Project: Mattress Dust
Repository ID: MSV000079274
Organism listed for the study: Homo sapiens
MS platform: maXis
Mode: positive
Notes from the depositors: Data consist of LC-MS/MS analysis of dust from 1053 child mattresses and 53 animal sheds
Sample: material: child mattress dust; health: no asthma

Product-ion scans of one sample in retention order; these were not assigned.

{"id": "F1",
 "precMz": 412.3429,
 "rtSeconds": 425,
 "Mz": [323.2587,412.3430,324.2617,169.1577,183.1371,141.1279,99.0444,261.2183,325.2701,155.1068,95.0850,185.1511,279.2368,123.0816,109.1022,123.1167,243.2075,170.1606],
 "rel_int": [100.00,30.10,23.71,14.98,8.69,8.08,6.85,6.09,5.98,5.49,4.96,4.54,4.08,3.42,3.30,3.21,3.14,3.12]}

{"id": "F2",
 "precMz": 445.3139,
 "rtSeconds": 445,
 "Mz": [445.3128,326.2720,325.2716],
 "rel_int": [100.00,7.98,4.59]}

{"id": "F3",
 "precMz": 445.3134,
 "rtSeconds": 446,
 "Mz": [445.3129,303.1653,285.1620],
 "rel_int": [100.00,11.12,4.52]}

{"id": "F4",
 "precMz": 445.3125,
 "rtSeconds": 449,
 "Mz": [445.3131,303.1623,285.1497,175.0266,189.0420],
 "rel_int": [100.00,13.76,8.93,7.23,5.72]}

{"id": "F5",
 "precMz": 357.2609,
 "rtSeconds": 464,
 "Mz": [357.2589,296.2948,297.2978,255.2302],
 "rel_int": [100.00,77.00,17.04,4.84]}

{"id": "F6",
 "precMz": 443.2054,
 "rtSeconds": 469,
 "Mz": [443.2052,142.9371,363.2501,199.1366],
 "rel_int": [100.00,11.83,5.94,5.62]}

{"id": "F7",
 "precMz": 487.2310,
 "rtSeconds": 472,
 "Mz": [487.2308,419.1740,142.9390,437.1867,383.1542,255.2296,365.1436,367.2845,401.1625,187.0978,420.1883],
 "rel_int": [100.00,24.80,18.90,11.63,10.38,9.47,9.38,9.09,8.61,6.59,5.43]}

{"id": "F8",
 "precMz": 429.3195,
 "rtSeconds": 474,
 "Mz": [429.3197,323.3137,324.3166,308.2713,307.2615,427.3052],
 "rel_int": [100.00,14.65,4.67,2.49,2.15,1.51]}

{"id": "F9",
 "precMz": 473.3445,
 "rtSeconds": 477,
 "Mz": [473.3435,115.9648,471.3395,195.9221],
 "rel_int": [100.00,5.09,4.14,3.78]}

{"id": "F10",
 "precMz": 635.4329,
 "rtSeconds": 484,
 "Mz": [635.4346,635.2713],
 "rel_int": [100.00,2.10]}

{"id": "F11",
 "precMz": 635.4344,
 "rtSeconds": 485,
 "Mz": [635.4330,553.3129,539.4099,133.0849],
 "rel_int": [100.00,3.21,2.62,2.59]}

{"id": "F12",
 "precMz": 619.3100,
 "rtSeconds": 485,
 "Mz": [619.3099,499.3600,500.3691],
 "rel_int": [100.00,5.57,1.82]}

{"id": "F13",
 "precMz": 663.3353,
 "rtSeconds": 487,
 "Mz": [663.3351,543.3901,544.3859,563.3875],
 "rel_int": [100.00,6.25,2.87,1.96]}

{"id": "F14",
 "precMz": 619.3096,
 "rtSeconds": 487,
 "Mz": [619.3100,499.3619,500.3651,133.0867,539.3575],
 "rel_int": [100.00,9.08,5.41,2.60,2.51]}

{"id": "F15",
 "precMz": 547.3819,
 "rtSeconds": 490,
 "Mz": [547.3821,184.0771],
 "rel_int": [100.00,5.40]}

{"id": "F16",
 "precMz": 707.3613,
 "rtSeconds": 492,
 "Mz": [707.3614,607.4285,605.4183,133.0842,587.4039],
 "rel_int": [100.00,5.16,4.57,3.92,3.26]}

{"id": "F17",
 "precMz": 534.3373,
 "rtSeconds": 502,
 "Mz": [534.3354,333.1851,133.0851,177.1134,144.0735,289.1639,375.2024,221.1317,531.3185,227.1733],
 "rel_int": [100.00,11.83,10.59,10.38,9.64,7.65,7.36,7.32,5.00,4.96]}

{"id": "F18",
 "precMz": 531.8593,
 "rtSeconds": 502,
 "Mz": [177.1119,133.0872,215.1272,144.0750,289.1618,375.2060,333.1865,270.2469,188.1012,227.1700,377.2143,216.1316,283.2627,199.0914,529.3444,287.1491,131.0670,523.2879],
 "rel_int": [100.00,60.44,57.53,55.95,52.08,51.45,50.49,45.67,45.34,45.01,44.38,40.85,40.52,39.56,38.27,35.37,35.04,34.74]}

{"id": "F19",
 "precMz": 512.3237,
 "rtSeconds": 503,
 "Mz": [512.3220,333.1876,144.0763,177.1128,188.1001,133.0852,509.3224,510.3315,419.2224,375.1946],
 "rel_int": [100.00,7.36,6.27,5.93,4.66,4.64,4.08,2.74,2.59,2.57]}

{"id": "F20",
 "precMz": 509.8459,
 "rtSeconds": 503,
 "Mz": [507.3294,508.3317,177.1124,166.0901,133.0868,333.1874,102.0699,144.0762,487.3050,289.1643,221.1386,155.0991,419.2261,210.1227,377.2135,421.2248,399.2720,287.1492],
 "rel_int": [100.00,38.28,27.49,21.41,17.35,15.39,15.16,13.90,12.96,12.66,12.11,11.64,11.41,10.63,10.47,10.16,10.00,9.45]}

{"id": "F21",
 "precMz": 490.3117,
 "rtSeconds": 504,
 "Mz": [490.3112,377.2155,333.1880,133.0886,487.8033,177.1124,144.0767,487.3179,421.2430,481.2518,265.1640,375.1999,289.1650,188.1010],
 "rel_int": [100.00,6.57,6.27,6.25,5.95,5.73,4.61,3.40,2.88,2.77,2.73,2.62,2.44,2.29]}

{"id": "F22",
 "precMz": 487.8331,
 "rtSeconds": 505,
 "Mz": [133.0857,177.1105,333.1899,144.0756,166.0894,391.1922,485.3515,377.2177,481.2589,221.1378,375.1927,289.1620,347.1648,159.0685],
 "rel_int": [100.00,79.20,72.02,49.19,37.21,37.01,37.01,34.20,31.40,30.40,26.00,24.60,23.60,22.40]}

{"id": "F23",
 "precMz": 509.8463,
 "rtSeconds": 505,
 "Mz": [507.3295,508.3305,133.0871,422.2264,433.1871,333.1903],
 "rel_int": [100.00,25.83,7.68,6.18,5.56,5.25]}

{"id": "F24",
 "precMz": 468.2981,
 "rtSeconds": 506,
 "Mz": [468.2968,377.2126,133.0847,333.1905,177.1109,166.0860,465.2962,144.0794,466.2901],
 "rel_int": [100.00,11.78,10.94,7.74,6.60,5.84,5.47,4.57,3.90]}

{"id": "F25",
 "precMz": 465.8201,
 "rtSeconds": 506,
 "Mz": [463.3036,464.3091,177.1137,144.0763,333.1870,133.0868,337.1638,233.0723,399.2764,289.1650,287.1519,375.1935,377.2096],
 "rel_int": [100.00,66.99,36.01,25.56,20.31,16.06,15.05,14.17,13.66,9.42,8.91,8.69,8.18]}

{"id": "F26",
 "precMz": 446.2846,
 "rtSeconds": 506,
 "Mz": [446.2836,133.0869,283.2635,443.7853,333.1881,437.2431,444.2784,444.3458,443.3303,166.0914,284.2660,375.1949],
 "rel_int": [100.00,12.33,11.00,7.71,6.51,4.79,4.32,3.99,3.79,3.72,3.59,3.56]}

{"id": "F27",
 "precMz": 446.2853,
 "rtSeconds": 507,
 "Mz": [446.2838,283.2637,289.1556,133.0865,443.7792,385.2603,333.1937,443.3445],
 "rel_int": [100.00,14.26,8.68,8.53,8.08,4.34,4.19,3.85]}

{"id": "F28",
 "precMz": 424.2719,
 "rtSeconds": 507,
 "Mz": [424.2710,309.2777,133.0878,385.1753,177.1105],
 "rel_int": [100.00,37.16,18.77,12.03,11.87]}

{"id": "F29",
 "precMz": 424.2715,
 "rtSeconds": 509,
 "Mz": [324.3254,424.2702,309.2789,325.3259,421.2627,310.2793],
 "rel_int": [100.00,12.85,11.57,4.13,2.20,2.18]}

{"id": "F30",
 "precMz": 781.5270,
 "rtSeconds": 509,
 "Mz": [781.5281],
 "rel_int": [100.00]}
